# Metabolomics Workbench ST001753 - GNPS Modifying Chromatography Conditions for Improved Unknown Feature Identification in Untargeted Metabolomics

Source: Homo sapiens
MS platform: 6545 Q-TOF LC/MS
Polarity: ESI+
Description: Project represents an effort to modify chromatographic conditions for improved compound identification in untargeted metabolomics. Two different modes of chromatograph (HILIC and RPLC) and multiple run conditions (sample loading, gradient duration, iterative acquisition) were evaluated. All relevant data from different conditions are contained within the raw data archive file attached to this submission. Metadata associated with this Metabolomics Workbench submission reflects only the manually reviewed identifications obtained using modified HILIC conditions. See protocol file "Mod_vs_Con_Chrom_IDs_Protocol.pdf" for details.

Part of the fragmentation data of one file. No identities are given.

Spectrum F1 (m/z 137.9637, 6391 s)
strong (>30%): 55.056 81.938 95.048
medium (5-30%): 105.072
weak (<5%): 55.084

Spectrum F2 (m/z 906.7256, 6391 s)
strong (>30%): 906.721
medium (5-30%): 74.096 97.099 362.914 889.687
weak (<5%): 46.066 147.078 609.446 629.532 890.696

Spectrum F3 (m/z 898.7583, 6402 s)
strong (>30%): 277.214 604.532 616.500
medium (5-30%): 69.034 179.140 278.217 603.536 615.493 617.500 830.565

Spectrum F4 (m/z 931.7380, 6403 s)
strong (>30%): 931.733
weak (<5%): 83.087 101.115 158.963 241.150 313.275 425.336 599.482 854.724 915.753

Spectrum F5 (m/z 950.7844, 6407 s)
strong (>30%): 950.781
weak (<5%): 46.067 74.097 102.125 127.072 158.962 226.958 632.568 640.495 805.619

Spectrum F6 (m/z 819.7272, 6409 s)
strong (>30%): 46.066
medium (5-30%): 47.068
weak (<5%): 158.960 181.120 184.071 234.045 496.439 558.802 684.779 786.485

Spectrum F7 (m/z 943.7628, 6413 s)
strong (>30%): 46.066
medium (5-30%): 47.068 131.084 603.541 604.535 605.546 606.550 616.493 625.510 908.776

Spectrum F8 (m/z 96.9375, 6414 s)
strong (>30%): 41.039 55.945 77.037
medium (5-30%): 74.901
weak (<5%): 77.073

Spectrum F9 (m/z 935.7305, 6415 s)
strong (>30%): 875.706 935.722
medium (5-30%): 46.066 621.475 623.491 624.510
weak (<5%): 128.105 247.234 258.187 266.140

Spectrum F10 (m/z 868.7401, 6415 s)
strong (>30%): 46.066
medium (5-30%): 319.223
weak (<5%): 71.085 206.132 549.495 580.517 587.448 613.473 812.515 837.380

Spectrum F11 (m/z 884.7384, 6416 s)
strong (>30%): 575.502
medium (5-30%): 46.066 573.484 576.500 587.462 611.467 867.706 884.735
weak (<5%): 57.070 257.187

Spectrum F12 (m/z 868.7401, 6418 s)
strong (>30%): 46.066
medium (5-30%): 361.750 362.925
weak (<5%): 319.221 337.262 506.799 574.501 579.534 596.809 625.516

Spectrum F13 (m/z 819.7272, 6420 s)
strong (>30%): 46.066
medium (5-30%): 47.069
weak (<5%): 139.073 225.017 226.948 515.395 517.419 787.817 803.584 819.738

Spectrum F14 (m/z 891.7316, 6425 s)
strong (>30%): 46.066 591.497 592.501 593.510 604.531 617.512 618.515
medium (5-30%): 576.505 578.509 594.519

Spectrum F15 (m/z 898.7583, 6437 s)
strong (>30%): 100.112 604.535 615.495 616.503
medium (5-30%): 75.099 179.143 277.215 278.218 603.532 617.501

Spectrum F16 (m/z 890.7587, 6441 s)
strong (>30%): 577.515 591.497 593.510 603.534 617.510
medium (5-30%): 571.472 575.502 576.507 592.501 822.661

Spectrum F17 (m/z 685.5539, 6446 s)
strong (>30%): 685.551
medium (5-30%): 277.209 317.207
weak (<5%): 46.067 97.065 211.946 386.347 413.808 431.364 565.552

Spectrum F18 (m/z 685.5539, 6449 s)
strong (>30%): 685.550
medium (5-30%): 317.208
weak (<5%): 46.066 64.977 100.113 147.114 226.949 342.018 431.366 614.076

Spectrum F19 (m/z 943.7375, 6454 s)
strong (>30%): 943.732
medium (5-30%): 46.066 606.552
weak (<5%): 133.048 285.220 286.223 605.547 616.502 626.519 908.773

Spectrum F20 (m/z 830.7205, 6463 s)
strong (>30%): 830.715
medium (5-30%): 100.111 404.937 519.446 550.552 566.535 647.498 771.499 812.781 815.047

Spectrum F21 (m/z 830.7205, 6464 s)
strong (>30%): 830.717
medium (5-30%): 46.065 161.130 184.074 226.950 479.212 550.547 568.568 683.626 812.778

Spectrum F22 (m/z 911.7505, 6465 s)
strong (>30%): 599.501 600.504
medium (5-30%): 601.507 614.484 894.728
weak (<5%): 109.100 131.082 283.017 601.471 613.483

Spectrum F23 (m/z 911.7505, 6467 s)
strong (>30%): 599.501 600.504
medium (5-30%): 217.192 601.506 614.487 651.523 894.723
weak (<5%): 342.282 561.482 613.480

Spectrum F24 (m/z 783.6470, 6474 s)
strong (>30%): 783.644
medium (5-30%): 184.074
weak (<5%): 100.110 121.049 151.146 200.948 250.249 487.130 541.419 766.641

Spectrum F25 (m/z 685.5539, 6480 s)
strong (>30%): 685.551
medium (5-30%): 317.207
weak (<5%): 46.066 81.069 100.113 165.087 345.901 346.013 414.867 623.359

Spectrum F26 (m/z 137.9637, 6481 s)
strong (>30%): 66.035 77.040 81.938 91.055 108.082 109.038 119.084
medium (5-30%): 52.947 82.066 123.067

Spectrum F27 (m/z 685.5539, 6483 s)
strong (>30%): 685.552
medium (5-30%): 317.206
weak (<5%): 81.068 277.200 361.260 370.356 413.871 424.821 430.085 557.391

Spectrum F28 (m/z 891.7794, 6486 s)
strong (>30%): 577.516 578.519 592.498 617.511 618.516 874.758 891.777
medium (5-30%): 591.500 593.505 823.672

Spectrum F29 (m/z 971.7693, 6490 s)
strong (>30%): 74.097 971.764
medium (5-30%): 46.066 100.111
weak (<5%): 75.099 128.080 295.231 663.795 908.759 950.039

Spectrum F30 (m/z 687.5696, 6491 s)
strong (>30%): 687.566
medium (5-30%): 319.221
weak (<5%): 182.975 226.947 260.087 283.050 369.348 483.130 620.860 623.175

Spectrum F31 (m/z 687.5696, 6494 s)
strong (>30%): 687.569
medium (5-30%): 319.222
weak (<5%): 200.949 232.253 313.158 369.329 416.863 432.079 471.033 619.789

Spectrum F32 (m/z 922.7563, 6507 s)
strong (>30%): 922.751
weak (<5%): 74.097 100.113 191.147 317.204 573.470 604.532 637.478 789.989 863.647

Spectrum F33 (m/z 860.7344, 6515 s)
strong (>30%): 549.486
medium (5-30%): 74.097 83.086 100.113 277.214 313.270 550.493 575.498 577.518 843.703

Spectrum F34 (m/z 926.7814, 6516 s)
strong (>30%): 877.727 926.783
medium (5-30%): 95.084 133.098 177.064 382.237 595.471 597.492 599.502 878.733

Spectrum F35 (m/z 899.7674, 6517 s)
strong (>30%): 100.112 899.761
medium (5-30%): 101.114 185.133 617.507
weak (<5%): 447.344 740.584 785.573 831.559 832.586

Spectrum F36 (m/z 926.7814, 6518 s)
strong (>30%): 877.725 926.784
medium (5-30%): 259.207 261.221 304.907 595.465 597.487 807.646 820.304 878.727

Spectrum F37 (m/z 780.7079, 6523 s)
strong (>30%): 57.071 118.121 146.980 721.476 780.710
medium (5-30%): 83.087 362.921 575.493 597.479 634.862

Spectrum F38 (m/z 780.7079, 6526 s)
strong (>30%): 118.123 146.981 184.072 579.534 597.486 721.475 780.709
medium (5-30%): 109.100 111.113 508.868

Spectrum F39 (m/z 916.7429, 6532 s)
strong (>30%): 595.475 601.519 617.512 618.516 619.527
medium (5-30%): 74.097 267.208 315.195 602.519 621.483

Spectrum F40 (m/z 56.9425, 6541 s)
strong (>30%): 55.935
medium (5-30%): 56.941
weak (<5%): 56.033 56.047 56.963 57.042

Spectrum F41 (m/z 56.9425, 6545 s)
strong (>30%): 41.039 56.942
weak (<5%): 41.069

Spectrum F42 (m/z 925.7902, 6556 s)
strong (>30%): 100.112 925.780
medium (5-30%): 101.115 261.218 877.725
weak (<5%): 323.005 780.631 809.548 825.624 858.590

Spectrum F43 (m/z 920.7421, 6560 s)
strong (>30%): 920.735
medium (5-30%): 46.066 601.515
weak (<5%): 83.086 173.132 233.188 319.219 603.539 859.357 885.791

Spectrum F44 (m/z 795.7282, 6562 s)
strong (>30%): 46.066
medium (5-30%): 160.968 184.072 795.725
weak (<5%): 47.069 109.101 131.159 294.931 313.288 575.487

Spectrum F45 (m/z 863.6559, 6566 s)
strong (>30%): 863.651
medium (5-30%): 589.461
weak (<5%): 184.070 226.946 264.232 498.894 558.824 583.404 603.529 831.845

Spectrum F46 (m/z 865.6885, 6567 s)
strong (>30%): 865.686
medium (5-30%): 40.961 317.209 545.451 547.470
weak (<5%): 74.097 211.206 285.235 287.238 573.477

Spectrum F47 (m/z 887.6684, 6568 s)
strong (>30%): 887.666
medium (5-30%): 100.112 627.537
weak (<5%): 80.947 101.112 184.075 229.120 597.491 602.521 628.538

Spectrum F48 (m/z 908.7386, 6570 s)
strong (>30%): 908.737
weak (<5%): 46.065 60.055 226.947 283.020 576.505 598.485 628.530 816.774 844.997

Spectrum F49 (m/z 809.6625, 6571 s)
strong (>30%): 809.661
weak (<5%): 60.081 100.114 158.962 184.075 529.408 537.437 553.417 750.507 792.654

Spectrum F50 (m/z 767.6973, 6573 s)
strong (>30%): 466.394 467.407 468.413 493.426 494.428 522.459 578.521
medium (5-30%): 57.070 496.442 552.499

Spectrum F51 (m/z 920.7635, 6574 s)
strong (>30%): 46.066
weak (<5%): 601.519 603.530 605.541 619.464 619.521 639.498 645.472 664.503 885.763

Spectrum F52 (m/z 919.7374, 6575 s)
strong (>30%): 919.734
medium (5-30%): 46.066
weak (<5%): 59.059 226.950 343.223 561.794 636.461 771.645 848.665 876.675

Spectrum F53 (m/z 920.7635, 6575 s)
strong (>30%): 46.066
weak (<5%): 47.068 86.106 95.084 337.233 527.480 601.513 605.545 624.496 746.616

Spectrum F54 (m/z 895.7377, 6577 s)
strong (>30%): 46.066 895.732
medium (5-30%): 597.474 598.489 599.495 828.551
weak (<5%): 47.068 225.112 260.203 615.503

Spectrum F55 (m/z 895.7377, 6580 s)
strong (>30%): 46.066 895.737
medium (5-30%): 47.070 226.949 598.478 599.496 600.501 878.723
weak (<5%): 596.470 613.474

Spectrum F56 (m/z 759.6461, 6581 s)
strong (>30%): 184.073 759.647
medium (5-30%): 185.076
weak (<5%): 46.066 123.114 495.438 503.399 517.423 531.441 686.009

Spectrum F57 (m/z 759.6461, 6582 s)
strong (>30%): 184.071 759.644
medium (5-30%): 185.077
weak (<5%): 57.071 61.083 67.056 71.087 415.033 482.431 503.400

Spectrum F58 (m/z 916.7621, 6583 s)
strong (>30%): 603.534 617.512
medium (5-30%): 267.207 571.471 595.467 597.484 604.532 848.676 899.711 899.766

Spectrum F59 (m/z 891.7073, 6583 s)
strong (>30%): 595.468 597.485 891.703
medium (5-30%): 261.218 337.267 875.710
weak (<5%): 187.148 578.510 599.494 791.610

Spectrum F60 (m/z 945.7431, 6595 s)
strong (>30%): 46.066 945.746
medium (5-30%): 810.571
weak (<5%): 76.077 208.884 226.946 430.918 648.499 910.786 928.528

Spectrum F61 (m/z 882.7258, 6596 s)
strong (>30%): 882.720
medium (5-30%): 865.686
weak (<5%): 46.065 95.084 185.076 226.948 491.376 548.398 714.637 880.477

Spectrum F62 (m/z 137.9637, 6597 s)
strong (>30%): 56.050 91.041
medium (5-30%): 79.052 81.935
weak (<5%): 56.076

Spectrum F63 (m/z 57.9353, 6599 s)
strong (>30%): 57.935
medium (5-30%): 42.034 43.043

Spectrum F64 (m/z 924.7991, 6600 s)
strong (>30%): 100.112
medium (5-30%): 83.087
weak (<5%): 46.065 127.075 656.492 769.581 774.346 780.621 825.623 856.576

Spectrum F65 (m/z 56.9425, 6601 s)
strong (>30%): 42.034 56.941
medium (5-30%): 55.027

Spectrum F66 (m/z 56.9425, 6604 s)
strong (>30%): 41.039 56.940

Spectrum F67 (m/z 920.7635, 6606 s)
strong (>30%): 46.066
weak (<5%): 74.096 149.095 174.149 324.990 479.402 507.409 601.506 728.585 784.871

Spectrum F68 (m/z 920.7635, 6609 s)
strong (>30%): 46.066
weak (<5%): 43.055 47.062 313.272 317.209 479.399 547.467 605.543 641.239 775.659

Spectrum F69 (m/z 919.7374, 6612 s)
strong (>30%): 919.735
medium (5-30%): 46.066
weak (<5%): 57.071 95.085 121.053 298.273 343.228 599.491 620.519 783.570

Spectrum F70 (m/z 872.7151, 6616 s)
strong (>30%): 46.066
medium (5-30%): 47.069 74.097 804.550
weak (<5%): 85.099 125.097 321.243 578.521 616.496 622.484

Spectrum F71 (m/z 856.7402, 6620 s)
strong (>30%): 856.736
medium (5-30%): 64.976 92.058 189.124 223.205 226.946 584.842 601.502 736.603 838.798

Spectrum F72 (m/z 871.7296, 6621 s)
strong (>30%): 46.066
weak (<5%): 69.072 83.084 543.437 577.513 589.420 589.456 615.494 643.463 804.546

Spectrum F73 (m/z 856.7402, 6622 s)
strong (>30%): 856.734
medium (5-30%): 46.064 81.069 90.975 146.983 503.328 538.465 600.504 797.508 838.788

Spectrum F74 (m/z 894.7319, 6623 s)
strong (>30%): 46.066 894.722
medium (5-30%): 596.474 597.475 598.483 599.492
weak (<5%): 100.111 242.196 521.429 601.514

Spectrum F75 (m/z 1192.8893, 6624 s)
strong (>30%): 623.504 764.521 1192.880
medium (5-30%): 570.389 765.525
weak (<5%): 133.099 165.085 428.368 624.510 765.449

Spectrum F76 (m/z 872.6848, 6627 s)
strong (>30%): 872.683
medium (5-30%): 46.066
weak (<5%): 44.050 74.096 179.136 321.230 327.227 593.449 616.493 804.548

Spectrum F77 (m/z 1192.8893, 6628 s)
strong (>30%): 623.504 764.518 1192.882
medium (5-30%): 286.308 624.498 765.528
weak (<5%): 182.108 570.392 571.380 1186.319

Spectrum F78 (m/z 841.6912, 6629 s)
strong (>30%): 545.454 547.471 597.486 825.693 841.687
medium (5-30%): 69.070 245.224 261.218 571.472 599.500

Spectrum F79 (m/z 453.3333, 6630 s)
strong (>30%): 187.035 318.791
medium (5-30%): 188.039 262.854 273.793 363.785 379.782 408.786 453.332
weak (<5%): 90.976

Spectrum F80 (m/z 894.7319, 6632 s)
strong (>30%): 46.066 894.723
medium (5-30%): 95.084 317.208 596.471 597.472 599.494 600.505 877.718
weak (<5%): 289.174

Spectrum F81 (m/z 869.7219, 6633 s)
strong (>30%): 46.066 869.719
weak (<5%): 95.061 226.949 275.201 284.232 362.268 467.374 763.835 802.524

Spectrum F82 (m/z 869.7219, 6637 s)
strong (>30%): 46.066 869.718
medium (5-30%): 575.499
weak (<5%): 186.132 293.223 301.211 523.451 613.478 660.788 801.660

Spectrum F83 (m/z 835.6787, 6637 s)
strong (>30%): 835.675
medium (5-30%): 60.081 184.071 549.484 577.505
weak (<5%): 60.055 100.113 158.962 226.944 495.425

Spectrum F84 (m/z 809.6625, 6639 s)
strong (>30%): 809.661
medium (5-30%): 184.071
weak (<5%): 57.070 86.095 226.953 479.137 605.542 625.510 630.606 750.508

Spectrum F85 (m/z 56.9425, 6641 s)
strong (>30%): 55.935 56.938
medium (5-30%): 56.051 56.965
weak (<5%): 55.991

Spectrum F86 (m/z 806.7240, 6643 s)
strong (>30%): 184.074 806.724
medium (5-30%): 125.002 226.951 243.208 286.237 509.446 522.519 550.560 747.469

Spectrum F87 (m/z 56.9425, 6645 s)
strong (>30%): 41.040 56.942

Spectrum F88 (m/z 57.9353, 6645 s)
strong (>30%): 57.935
medium (5-30%): 42.034 43.043 56.050
weak (<5%): 43.067

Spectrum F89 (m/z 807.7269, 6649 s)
strong (>30%): 625.506 748.495 807.721
medium (5-30%): 158.960 184.070 206.017 522.520 523.529 524.518 749.527

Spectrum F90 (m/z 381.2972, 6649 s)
strong (>30%): 46.036 90.974 105.069 181.080 185.093 251.123 265.272 316.130 349.193 381.294

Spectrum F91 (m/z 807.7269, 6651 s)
strong (>30%): 184.074 523.528 807.720
medium (5-30%): 85.063 328.883 424.920 532.350 603.525 627.530 721.457

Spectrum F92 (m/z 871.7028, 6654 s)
strong (>30%): 46.066
medium (5-30%): 81.071 321.236 804.550
weak (<5%): 47.066 86.092 351.228 577.509 615.433 762.413

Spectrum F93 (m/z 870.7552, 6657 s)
strong (>30%): 46.066
medium (5-30%): 576.509
weak (<5%): 47.071 113.095 219.201 239.238 351.228 575.492 853.688 853.727

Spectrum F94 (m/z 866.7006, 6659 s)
strong (>30%): 521.452 798.665 866.699
medium (5-30%): 216.921 293.222 311.234 313.270 586.575 593.515 799.661

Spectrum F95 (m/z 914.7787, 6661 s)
strong (>30%): 46.066
medium (5-30%): 140.068 337.275 619.525 897.751 914.771
weak (<5%): 100.110 156.984 226.948 613.470

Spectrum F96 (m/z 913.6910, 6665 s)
strong (>30%): 913.688
medium (5-30%): 46.065 100.111 140.067
weak (<5%): 368.847 559.289 601.515 623.714 631.418 885.704

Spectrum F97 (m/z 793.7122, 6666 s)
strong (>30%): 495.439 496.443 519.440 520.443 576.506
medium (5-30%): 494.425 547.471 548.474 575.503 793.708

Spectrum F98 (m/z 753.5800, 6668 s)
strong (>30%): 693.556 753.578
medium (5-30%): 81.069 325.215 362.280 481.423 565.511 694.557
weak (<5%): 523.467 685.425

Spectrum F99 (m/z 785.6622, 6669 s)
strong (>30%): 184.073 785.660
weak (<5%): 111.117 121.050 123.116 364.287 510.446 524.369 585.491 775.351

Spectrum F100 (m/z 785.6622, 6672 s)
strong (>30%): 785.662
medium (5-30%): 184.072
weak (<5%): 57.071 185.083 478.291 501.848 531.427 582.185 585.482 586.481
